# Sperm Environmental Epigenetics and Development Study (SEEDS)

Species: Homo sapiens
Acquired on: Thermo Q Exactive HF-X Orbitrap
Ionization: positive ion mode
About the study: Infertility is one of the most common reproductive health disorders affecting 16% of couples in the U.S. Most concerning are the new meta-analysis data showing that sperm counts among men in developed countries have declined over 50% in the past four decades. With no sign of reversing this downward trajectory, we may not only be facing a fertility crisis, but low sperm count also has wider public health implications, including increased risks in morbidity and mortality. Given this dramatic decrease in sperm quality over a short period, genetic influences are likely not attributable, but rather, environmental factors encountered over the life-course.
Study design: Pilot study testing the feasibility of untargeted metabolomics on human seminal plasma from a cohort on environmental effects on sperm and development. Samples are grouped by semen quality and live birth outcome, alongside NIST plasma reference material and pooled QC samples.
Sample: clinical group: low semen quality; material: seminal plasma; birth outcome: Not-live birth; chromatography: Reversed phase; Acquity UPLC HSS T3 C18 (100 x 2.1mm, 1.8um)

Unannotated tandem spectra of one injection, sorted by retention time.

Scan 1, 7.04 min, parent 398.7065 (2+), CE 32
70.065,100
86.096,36
87.056,13
88.039,7
98.024,6
110.071,7
112.087,8
115.087,33
138.092,8
155.118,19
183.113,9
183.150,5
195.077,8
201.124,4
210.122,5
255.109,5
339.134,8
341.669,5
347.647,5
381.681,9
385.227,5
390.194,18
390.689,4
398.706,17
466.173,5
500.258,8
580.227,6
597.244,6
614.273,9
682.322,4

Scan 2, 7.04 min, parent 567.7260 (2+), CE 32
84.044,29
84.081,16
86.097,42
101.071,11
102.055,10
110.072,39
120.081,21
129.102,13
130.050,11
185.164,19
251.075,11
254.125,10
268.101,40
366.102,11
420.665,10
499.236,10
508.224,15
517.249,15
527.716,11
528.214,21
535.734,34
536.225,18
536.724,49
537.221,27
545.729,33
548.747,11
549.268,13
549.724,11
550.218,25
557.747,11
558.239,10
558.739,100
559.238,56
651.087,14
651.337,15
651.591,10

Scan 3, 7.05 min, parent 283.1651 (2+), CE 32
60.045,76
62.623,11
84.081,15
110.072,77
156.077,70
159.120,20
168.092,15
195.091,20
205.126,15
213.097,100
230.118,20
242.671,14
256.154,27
265.155,65
265.665,39
273.628,25
283.164,47
285.009,72
301.058,74
416.284,20
461.310,38
479.311,90

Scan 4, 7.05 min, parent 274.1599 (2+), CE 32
59.433,16
60.045,21
84.081,27
85.029,17
86.096,23
110.072,100
121.029,87
123.045,20
131.975,15
151.039,24
156.078,77
166.049,17
167.034,66
168.101,21
172.062,26
179.033,27
183.117,17
196.060,29
197.044,45
210.112,21
213.098,70
214.069,25
214.111,22
215.059,15
220.881,16
228.124,39
232.027,24
233.145,26
242.152,28
242.655,15
251.155,17
256.147,31
264.620,15
265.154,64
265.657,14
451.853,15

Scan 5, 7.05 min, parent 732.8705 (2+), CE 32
101.071,19
119.082,100
129.102,91
130.050,23
136.076,58
147.076,39
195.077,41
209.092,21
226.122,34
227.067,20
230.114,94
243.145,43
244.093,37
245.077,56
261.121,25
345.140,45
358.162,41
389.209,38
406.209,16
471.247,17
474.183,35
503.256,42
587.269,27
649.294,21
666.321,81
682.340,16
692.839,23
693.097,24
693.348,20
700.350,24
724.358,23
732.874,33
765.390,52
799.419,19
878.475,38
1235.627,23

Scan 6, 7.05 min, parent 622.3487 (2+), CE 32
86.097,73
101.071,46
102.055,15
110.072,9
129.102,38
130.086,10
147.113,17
185.165,100
213.089,12
213.160,47
226.119,15
231.098,19
241.082,11
242.150,13
244.130,10
259.093,14
261.156,25
332.194,44
341.221,16
360.141,14
431.262,22
471.169,11
507.268,35
507.767,15
516.273,22
544.349,10
613.345,17
613.839,9
622.345,13
673.388,12
802.436,13
903.479,36
904.482,11
1014.520,10
1031.541,25
1032.542,10

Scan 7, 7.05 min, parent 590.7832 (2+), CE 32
84.044,25
84.081,16
86.096,21
101.071,9
102.055,10
110.071,67
113.071,26
114.055,10
129.102,24
136.075,9
141.066,15
152.070,7
156.077,44
159.075,8
187.072,7
195.113,11
201.124,12
212.140,69
229.119,9
239.152,8
240.134,45
241.130,9
267.109,7
532.271,7
538.756,7
547.263,7
560.278,9
568.789,100
569.290,54
669.331,14
722.402,8
760.381,8
798.377,23
799.375,7
897.444,42
898.449,15

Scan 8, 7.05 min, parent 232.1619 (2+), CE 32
55.055,31
84.081,54
85.029,24
86.097,18
93.071,11
112.112,13
131.121,10
143.071,18
145.119,10
152.126,20
153.115,13
157.118,13
165.115,29
166.123,34
167.113,21
173.083,10
174.121,44
183.912,33
187.166,23
188.117,100
188.622,13
192.158,13
199.649,19
199.943,13
200.154,19
200.655,13
201.164,22
202.134,22
209.159,15
214.160,39
217.954,11
223.172,91
223.678,30
347.267,12
391.261,27
405.305,10

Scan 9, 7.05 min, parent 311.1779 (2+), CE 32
55.055,3
84.044,23
85.029,15
110.071,16
130.050,20
156.078,5
159.118,3
191.648,10
204.636,3
205.644,9
219.169,9
222.159,4
223.160,3
233.165,14
233.666,4
242.171,5
247.162,33
247.664,10
256.167,20
256.672,5
265.174,3
270.166,13
270.669,5
279.171,4
287.686,4
288.176,71
288.676,22
293.171,8
301.670,3
302.177,4
311.180,100
336.255,7
382.286,5
410.281,5
428.295,3
456.287,9

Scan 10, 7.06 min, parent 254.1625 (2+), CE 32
55.055,7
69.070,6
70.066,8
72.081,15
72.770,4
79.055,6
81.070,80
83.086,8
86.096,4
93.070,14
97.077,6
99.081,41
111.081,9
112.086,6
114.103,100
120.081,8
123.093,8
158.114,10
186.128,6
187.115,9
196.122,12
214.158,20
223.162,15
227.145,5
236.153,50
236.654,15
240.945,5
245.158,30
245.659,13
276.196,18
288.197,29
289.197,5
302.797,6
335.245,19
347.249,27

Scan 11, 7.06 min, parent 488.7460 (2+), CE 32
70.065,75
72.081,6
74.060,8
86.097,10
87.055,5
102.055,5
110.071,4
112.087,5
115.087,5
120.065,17
120.081,100
121.085,5
183.149,5
249.124,12
267.134,24
285.143,4
290.627,7
299.141,11
333.173,5
341.685,35
342.186,9
347.168,5
355.682,7
386.178,16
415.220,6
429.216,5
444.285,4
472.228,7
479.742,9
483.196,7
500.222,44
501.224,7
682.363,13
710.359,30
711.361,7
857.425,4

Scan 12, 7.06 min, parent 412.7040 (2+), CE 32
70.065,100
84.044,5
84.080,6
86.096,9
87.055,10
110.071,12
112.087,5
115.086,4
129.102,4
156.077,5
172.134,20
183.149,6
190.144,8
217.123,6
301.141,10
307.635,5
347.648,7
386.177,4
395.679,4
398.705,8
404.188,5
412.708,8
500.223,6
580.215,5
597.248,5
614.258,17

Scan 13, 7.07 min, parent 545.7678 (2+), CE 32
86.097,6
87.055,11
115.087,7
120.081,100
121.084,4
183.151,5
249.124,12
254.129,4
267.134,29
307.637,7
339.134,4
342.169,7
347.649,6
356.164,13
390.197,13
395.677,4
398.706,52
399.209,16
404.190,12
412.702,10
463.731,5
472.237,9
486.236,7
500.225,11
536.755,8
586.278,7
597.241,8
614.262,43
615.263,10
796.406,17
797.400,5
824.399,44
825.391,12

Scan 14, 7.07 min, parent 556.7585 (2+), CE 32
84.044,3
84.081,2
86.097,5
87.055,3
88.039,1
106.050,1
110.072,7
112.087,1
120.082,7
129.103,2
136.075,2
187.144,1
201.126,1
211.143,1
294.119,2
366.101,3
409.698,2
410.200,1
423.697,1
452.289,1
483.225,3
494.292,2
497.727,2
506.234,10
506.740,4
525.757,4
526.257,1
534.748,1
539.728,1
547.753,3
548.237,4
548.747,3
551.296,1
556.759,100
619.221,3
747.411,2

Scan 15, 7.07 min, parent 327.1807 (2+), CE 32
84.081,5
98.984,10
107.049,22
108.053,6
110.072,28
156.077,6
174.992,4
272.171,11
281.175,9
285.660,23
286.162,5
294.667,30
295.171,16
295.677,5
304.176,29
304.679,8
308.663,53
309.165,9
309.671,4
317.669,100
318.171,31
318.679,6
327.185,40

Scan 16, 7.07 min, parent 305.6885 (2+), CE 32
56.050,6
84.044,100
84.081,9
85.028,16
130.050,49
200.153,4
218.870,6
220.885,4
233.160,15
233.661,4
242.164,11
256.162,19
256.664,5
265.168,23
265.670,7
288.170,40
288.670,12
296.679,26
297.177,10
334.239,5
352.248,4
400.285,18
417.312,7
418.301,9
436.307,22
437.314,6
463.317,18
464.316,6
481.326,50
482.330,15

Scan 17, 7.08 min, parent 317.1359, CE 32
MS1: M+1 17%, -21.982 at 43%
84.081,1
107.049,1
110.071,1
156.077,1
285.161,1
294.165,1
308.160,1
317.136,100

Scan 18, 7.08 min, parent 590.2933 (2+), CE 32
84.044,48
84.081,30
86.097,32
101.071,19
102.055,31
110.071,61
124.039,16
129.102,53
130.049,11
136.075,16
141.066,53
145.062,11
156.077,12
159.076,69
187.071,55
212.141,13
226.120,19
240.134,13
416.281,13
497.261,55
497.765,27
568.786,28
572.332,12
581.286,23
581.791,16
590.298,100
594.338,43
704.377,12
705.378,19
722.399,93
723.396,26
724.415,22
821.468,20
878.493,21
993.518,35
994.525,19

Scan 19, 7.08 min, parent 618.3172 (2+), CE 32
86.097,42
101.071,6
102.055,7
110.071,33
129.102,30
130.049,8
136.076,33
147.076,12
181.061,13
185.165,7
199.072,8
199.180,8
208.108,7
209.092,8
217.082,51
226.120,15
227.175,8
237.126,8
243.146,13
245.077,100
246.080,7
261.121,7
330.165,6
358.161,58
359.164,6
389.210,11
471.245,21
503.254,11
570.313,7
618.310,7
649.297,8
666.321,27
667.325,6
765.390,22
766.392,6
878.477,10

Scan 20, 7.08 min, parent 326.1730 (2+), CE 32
81.070,5
107.049,25
110.071,25
156.077,8
285.159,23
285.660,10
294.165,28
294.666,9
308.162,57
308.663,18
317.168,100
317.669,37

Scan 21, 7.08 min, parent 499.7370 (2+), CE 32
70.065,9
72.081,2
84.044,2
84.081,3
86.096,3
87.055,4
88.040,3
110.071,6
112.087,4
115.087,2
120.081,7
129.101,2
156.077,2
183.149,2
201.124,4
226.129,2
252.058,3
271.155,2
369.149,2
375.677,2
385.202,3
386.179,10
426.206,2
440.210,2
440.700,2
449.212,11
449.714,4
455.200,2
468.737,5
472.228,7
483.198,2
490.739,2
491.222,5
491.726,2
499.737,100
505.171,3

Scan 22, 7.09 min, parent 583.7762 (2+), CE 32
84.044,13
84.081,9
86.097,19
98.096,6
110.071,61
112.087,6
113.071,24
114.055,11
120.081,7
129.102,10
141.066,8
152.071,8
156.077,47
187.108,9
195.115,9
201.124,8
212.140,75
213.127,7
239.151,11
240.134,41
241.130,7
251.142,7
267.109,6
531.748,9
532.269,21
540.258,9
553.269,12
561.781,100
562.282,50
669.334,29
670.338,6
784.362,23
883.431,34
884.435,11
893.422,6
967.482,7

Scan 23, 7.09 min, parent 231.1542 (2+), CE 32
54.730,7
55.055,15
81.070,9
84.081,31
84.960,12
86.097,10
101.366,9
113.096,8
129.341,9
144.999,13
150.109,26
164.107,25
170.913,14
171.013,10
174.898,10
183.912,13
188.923,14
198.985,16
199.023,18
199.146,100
199.647,32
200.152,21
203.016,20
208.150,14
214.170,9
216.921,11
217.030,31
222.148,25
223.176,20
405.695,10

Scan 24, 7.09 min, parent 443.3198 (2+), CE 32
70.065,20
72.081,18
81.070,14
84.044,27
84.081,76
86.096,31
88.039,15
110.072,79
112.088,13
112.112,99
129.102,23
129.139,23
147.079,12
156.077,12
201.128,10
227.142,12
286.570,11
312.737,11
315.187,15
416.304,13
425.300,21
425.805,23
433.809,20
434.312,100
434.813,54

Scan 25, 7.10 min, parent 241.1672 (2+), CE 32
55.055,18
81.070,10
83.086,8
84.081,31
86.097,7
93.070,8
111.081,8
152.126,11
165.115,11
166.125,22
167.113,18
174.122,16
183.912,43
187.165,9
188.117,53
188.620,11
199.112,21
200.154,7
201.161,24
201.924,12
202.133,11
210.166,8
210.989,6
214.151,22
214.651,9
223.157,100
223.659,21
227.018,23
227.940,12
229.002,26
232.161,26
243.020,9
335.235,8
347.270,8
353.247,12
391.259,12

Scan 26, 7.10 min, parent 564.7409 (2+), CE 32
83.061,6
84.045,19
84.081,12
86.096,24
101.071,8
102.055,7
110.071,100
111.075,5
129.102,11
130.051,4
136.078,9
147.077,7
156.077,8
185.164,8
195.086,6
201.124,9
213.098,12
425.261,5
426.252,8
442.270,8
443.275,37
444.281,13
461.284,9
462.296,98
502.262,4
528.296,6
546.302,59
547.309,21
647.089,4
647.340,4

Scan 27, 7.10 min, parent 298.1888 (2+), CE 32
84.081,5
87.056,6
227.656,6
236.662,4
281.052,10
282.053,15
283.038,5
284.027,21
300.062,100
301.057,15

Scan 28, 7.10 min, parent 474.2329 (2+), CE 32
70.029,17
70.065,32
74.060,40
84.045,43
86.097,29
87.055,71
88.039,44
102.055,28
112.087,29
115.086,19
129.066,34
143.082,46
159.092,42
171.077,51
188.070,100
188.104,76
205.097,53
213.088,28
216.098,54
231.098,18
241.082,24
251.115,21
269.126,21
417.214,21
435.195,16
442.716,45
443.221,21
465.228,83
465.723,85
466.223,19
603.326,87
604.325,21
714.356,16
732.370,78
733.367,24
843.410,18

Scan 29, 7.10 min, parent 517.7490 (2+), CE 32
84.045,24
86.096,21
87.055,14
112.087,21
115.051,44
146.060,12
157.061,45
159.092,25
167.045,14
174.088,19
185.057,40
188.071,77
202.082,100
203.106,12
205.098,49
213.088,13
231.099,13
251.114,12
269.127,16
303.128,13
318.183,14
408.210,19
417.221,15
465.226,12
465.726,19
474.288,22
500.231,26
508.745,56
509.241,58
509.737,13
603.325,81
604.330,19
732.367,55
733.360,13
833.414,70
834.424,20

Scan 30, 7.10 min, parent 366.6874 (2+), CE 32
70.065,19
84.044,25
86.096,30
102.055,13
112.087,18
115.087,15
130.065,34
132.081,9
146.060,19
159.092,68
160.096,5
170.060,7
187.087,9
188.071,100
189.074,9
195.077,6
205.097,30
213.087,4
241.083,6
334.679,31
335.181,9
369.189,9
397.183,49
398.187,7
474.283,5
482.272,21
483.275,4
510.268,29
511.270,7
585.300,4
